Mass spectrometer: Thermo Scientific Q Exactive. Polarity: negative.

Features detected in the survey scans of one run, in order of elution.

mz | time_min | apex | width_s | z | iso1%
165.067 | 5.53 | 3.0e4 | 17 | - | -
223.028 | 5.53 | 3.0e4 | 17 | - | -
143.970 | 5.54 | 3.0e5 | 2 | - | -
264.095 | 5.54 | 2.3e5 | 2 | - | -
352.030 | 5.54 | 1.8e5 | 2 | - | -
150.002 | 5.54 | 1.8e5 | 17 | - | -
363.202 | 5.54 | 1.7e5 | 3 | - | -
180.957 | 5.54 | 1.7e5 | 3 | - | -
99.045 | 5.54 | 1.5e5 | 3 | - | -
265.075 | 5.54 | 1.2e5 | 3 | - | -
379.197 | 5.54 | 1.2e5 | 2 | - | -
375.202 | 5.54 | 1.1e5 | 3 | - | -
419.229 | 5.54 | 1.1e5 | 2 | - | -
224.165 | 5.54 | 1.1e5 | 3 | - | -
305.161 | 5.54 | 1.1e5 | 3 | - | -
317.160 | 5.54 | 1.1e5 | 2 | - | -
519.347 | 5.54 | 9.6e4 | 2 | - | -
95.050 | 5.54 | 7.8e4 | 3 | - | -
346.260 | 5.54 | 7.4e4 | 3 | - | -
361.187 | 5.54 | 7.1e4 | 2 | - | -
182.955 | 5.54 | 7.0e4 | 2 | - | -
167.071 | 5.54 | 6.7e4 | 33 | - | -
477.270 | 5.54 | 6.6e4 | 2 | - | -
347.171 | 5.54 | 5.8e4 | 3 | - | -
479.286 | 5.54 | 4.7e4 | 3 | - | -
329.161 | 5.54 | 4.5e4 | 3 | - | -
152.047 | 5.54 | 4.2e4 | 16 | - | -
221.155 | 5.54 | 3.6e4 | 4 | - | -
385.040 | 5.55 | 1.4e5 | 3 | - | -
97.977 | 5.55 | 9.6e4 | 3 | - | -
299.002 | 5.56 | 2.0e5 | 9 | - | -
314.980 | 5.57 | 3.1e5 | 13 | - | -
436.946 | 5.57 | 3.1e5 | 9 | - | -
784.788 | 5.57 | 1.6e5 | 6 | - | -
240.992 | 5.57 | 1.5e5 | 11 | - | -
786.786 | 5.57 | 1.2e5 | 5 | - | -
490.857 | 5.57 | 1.1e5 | 9 | - | -
240.952 | 5.57 | 9.2e4 | 5 | - | -
355.919 | 5.57 | 6.8e4 | 5 | - | -
172.985 | 5.57 | 6.6e4 | 5 | - | -
748.849 | 5.57 | 4.8e4 | 4 | - | -
158.924 | 5.58 | 3.3e5 | 5 | - | -
337.974 | 5.58 | 2.7e5 | 8 | 1 | 23
648.856 | 5.58 | 1.8e5 | 6 | - | -
158.970 | 5.58 | 1.3e5 | 14 | - | -
328.900 | 5.58 | 6.8e4 | 5 | - | -
145.969 | 5.58 | 6.6e4 | 6 | - | -
608.910 | 5.58 | 5.8e4 | 3 | - | -
631.906 | 5.58 | 5.4e4 | 2 | - | -
453.896 | 5.58 | 5.2e4 | 5 | - | -
413.960 | 5.58 | 4.9e4 | 3 | - | -
338.929 | 5.59 | 1.6e5 | 6 | - | -
353.157 | 5.59 | 1.6e5 | 6 | - | -
588.834 | 5.59 | 1.5e5 | 7 | - | -
352.735 | 5.59 | 1.2e5 | 5 | - | -
354.924 | 5.59 | 1.0e5 | 7 | - | -
258.964 | 5.59 | 8.5e4 | 6 | - | -
632.900 | 5.59 | 8.5e4 | 7 | - | -
650.872 | 5.59 | 8.1e4 | 3 | - | -
940.805 | 5.59 | 6.7e4 | 3 | - | -
311.938 | 5.59 | 6.5e4 | 6 | - | -
451.228 | 5.59 | 6.2e4 | 3 | - | -
139.976 | 5.59 | 5.6e4 | 3 | - | -
426.877 | 5.59 | 5.5e4 | 3 | - | -
301.000 | 5.59 | 5.1e4 | 6 | - | -
452.902 | 5.60 | 2.6e5 | 7 | - | -
550.879 | 5.60 | 2.6e5 | 6 | - | -
454.918 | 5.60 | 2.5e5 | 5 | - | -
686.811 | 5.60 | 2.2e5 | 7 | 1 | 38
134.944 | 5.60 | 1.9e5 | 9 | - | -
352.732 | 5.60 | 1.6e5 | 4 | - | -
552.894 | 5.60 | 1.5e5 | 5 | - | -
728.879 | 5.60 | 1.0e5 | 6 | - | -
604.865 | 5.60 | 8.9e4 | 6 | - | -
844.827 | 5.60 | 8.2e4 | 3 | - | -
650.853 | 5.60 | 7.5e4 | 5 | - | -
590.832 | 5.60 | 7.2e4 | 5 | - | -
980.739 | 5.60 | 6.0e4 | 5 | - | -
437.949 | 5.60 | 5.2e4 | 6 | - | -
735.799 | 5.60 | 5.2e4 | 3 | - | -
630.902 | 5.60 | 2.5e5 | 7 | - | -
412.957 | 5.60 | 2.3e5 | 8 | - | -
534.922 | 5.60 | 1.9e5 | 7 | - | -
157.930 | 5.60 | 1.8e5 | 6 | - | -
312.932 | 5.60 | 1.5e5 | 7 | - | -
842.829 | 5.60 | 1.4e5 | 5 | - | -
219.006 | 5.60 | 1.4e5 | 10 | - | -
882.763 | 5.60 | 1.1e5 | 5 | 1 | 17
552.876 | 5.60 | 8.9e4 | 6 | - | -
670.836 | 5.60 | 6.6e4 | 11 | - | -
450.614 | 5.60 | 6.1e4 | 6 | - | -
785.789 | 5.60 | 4.6e4 | 5 | - | -
212.957 | 5.60 | 4.4e4 | 4 | - | -
134.945 | 5.60 | 4.0e4 | 3 | - | -
353.160 | 5.61 | 1.2e5 | 5 | - | -
510.934 | 5.61 | 1.2e5 | 7 | - | -
254.839 | 5.61 | 1.2e5 | 5 | - | -
255.100 | 5.61 | 1.1e5 | 5 | - | -
436.906 | 5.61 | 8.2e4 | 6 | - | -
454.899 | 5.61 | 6.6e4 | 4 | - | -
155.983 | 5.61 | 5.7e4 | 5 | - | -
137.996 | 5.61 | 5.4e4 | 5 | - | -
394.878 | 5.61 | 4.8e4 | 5 | - | -
451.230 | 5.61 | 4.4e4 | 2 | - | -
414.955 | 5.61 | 4.3e4 | 3 | - | -
396.979 | 5.62 | 1.1e5 | 7 | - | -
826.856 | 5.62 | 4.1e4 | 5 | - | -
533.928 | 5.63 | 7.9e4 | 7 | - | -
490.914 | 5.63 | 7.9e4 | 9 | - | -
114.980 | 5.63 | 7.4e4 | 14 | - | -
187.001 | 5.63 | 4.1e4 | 10 | - | -
534.904 | 5.63 | 3.6e4 | 5 | - | -
392.937 | 5.64 | 1.3e5 | 12 | - | -
392.880 | 5.64 | 9.5e4 | 10 | - | -
294.960 | 5.64 | 9.2e4 | 14 | - | -
124.052 | 5.64 | 7.0e4 | 10 | - | -
182.955 | 5.64 | 6.3e4 | 6 | - | -
99.047 | 5.64 | 5.2e4 | 10 | - | -
768.813 | 5.64 | 4.1e4 | 7 | - | -
447.260 | 5.64 | 3.6e4 | 3 | - | -
418.974 | 5.65 | 1.8e5 | 5 | - | -
519.347 | 5.65 | 1.0e5 | 5 | - | -
294.903 | 5.65 | 9.9e4 | 9 | - | -
516.950 | 5.65 | 9.6e4 | 5 | - | -
74.024 | 5.65 | 7.2e4 | 6 | - | -
346.260 | 5.65 | 6.4e4 | 10 | - | -
136.967 | 5.65 | 4.8e4 | 3 | - | -
101.061 | 5.65 | 4.6e4 | 10 | - | -
167.071 | 5.65 | 4.5e4 | 10 | - | -
572.860 | 5.65 | 4.4e4 | 10 | - | -
415.234 | 5.65 | 4.3e4 | 5 | - | -
507.281 | 5.65 | 4.3e4 | 4 | - | -
327.181 | 5.65 | 4.3e4 | 5 | - | -
417.249 | 5.65 | 3.8e4 | 5 | - | -
394.935 | 5.65 | 3.7e4 | 9 | - | -
86.025 | 5.65 | 3.2e4 | 5 | - | -
215.051 | 5.66 | 9.1e4 | 8 | - | -
93.035 | 5.66 | 7.2e4 | 9 | - | -
319.176 | 5.66 | 5.9e4 | 4 | - | -
345.192 | 5.66 | 5.1e4 | 6 | - | -
435.223 | 5.66 | 5.1e4 | 4 | - | -
451.255 | 5.66 | 5.0e4 | 5 | - | -
127.077 | 5.66 | 4.6e4 | 8 | - | -
489.270 | 5.66 | 4.5e4 | 2 | - | -
124.040 | 5.66 | 4.0e4 | 9 | - | -
551.306 | 5.66 | 4.0e4 | 5 | - | -
213.113 | 5.66 | 3.7e4 | 10 | - | -
180.957 | 5.67 | 1.5e5 | 5 | - | -
299.150 | 5.67 | 8.9e4 | 5 | - | -
95.050 | 5.67 | 7.0e4 | 5 | - | -
335.171 | 5.67 | 5.9e4 | 3 | - | -
183.066 | 5.67 | 5.9e4 | 11 | - | -
92.034 | 5.67 | 5.9e4 | 8 | - | -
417.213 | 5.67 | 4.8e4 | 5 | - | -
245.103 | 5.67 | 4.5e4 | 6 | - | -
123.049 | 5.67 | 3.7e4 | 3 | - | -
153.092 | 5.67 | 3.7e4 | 9 | - | -
173.118 | 5.67 | 3.5e4 | 8 | - | -
553.322 | 5.67 | 3.4e4 | 4 | - | -
164.035 | 5.67 | 3.1e4 | 7 | - | -
359.171 | 5.67 | 2.9e4 | 5 | - | -
159.965 | 5.68 | 3.0e5 | 13 | - | -
363.202 | 5.68 | 1.9e5 | 5 | - | -
99.045 | 5.68 | 1.7e5 | 5 | - | -
379.197 | 5.68 | 1.7e5 | 4 | - | -
205.989 | 5.68 | 1.4e5 | 5 | - | -
305.161 | 5.68 | 1.4e5 | 5 | - | -
317.160 | 5.68 | 1.2e5 | 5 | - | -
437.239 | 5.68 | 1.2e5 | 6 | - | -
265.075 | 5.68 | 1.1e5 | 6 | - | -
421.244 | 5.68 | 1.1e5 | 5 | - | -
241.108 | 5.68 | 1.1e5 | 4 | - | -
352.213 | 5.68 | 1.1e5 | 5 | - | -
224.165 | 5.68 | 1.0e5 | 11 | - | -
118.041 | 5.68 | 1.0e5 | 9 | - | -
333.156 | 5.68 | 9.8e4 | 5 | - | -
361.187 | 5.68 | 9.5e4 | 6 | - | -
375.202 | 5.68 | 9.2e4 | 5 | - | -
433.244 | 5.68 | 9.2e4 | 4 | - | -
137.061 | 5.68 | 8.5e4 | 6 | - | -
477.270 | 5.68 | 8.1e4 | 4 | 1 | 32
391.197 | 5.68 | 8.1e4 | 5 | - | -
273.134 | 5.68 | 7.7e4 | 3 | - | -
403.234 | 5.68 | 7.4e4 | 5 | - | -
377.218 | 5.68 | 7.3e4 | 4 | - | -
293.176 | 5.68 | 7.1e4 | 7 | - | -
331.176 | 5.68 | 7.1e4 | 6 | - | -
357.192 | 5.68 | 6.9e4 | 5 | - | -
321.155 | 5.68 | 6.7e4 | 5 | - | -
301.166 | 5.68 | 6.3e4 | 5 | - | -
479.286 | 5.68 | 5.7e4 | 3 | - | -
449.239 | 5.68 | 5.6e4 | 5 | - | -
461.276 | 5.68 | 5.5e4 | 5 | - | -
359.207 | 5.68 | 5.4e4 | 5 | - | -
291.145 | 5.68 | 5.3e4 | 3 | - | -
289.129 | 5.68 | 5.3e4 | 4 | - | -
373.187 | 5.68 | 5.3e4 | 7 | - | -
393.213 | 5.68 | 5.1e4 | 3 | - | -
315.145 | 5.68 | 5.1e4 | 5 | - | -
217.108 | 5.68 | 5.0e4 | 3 | - | -
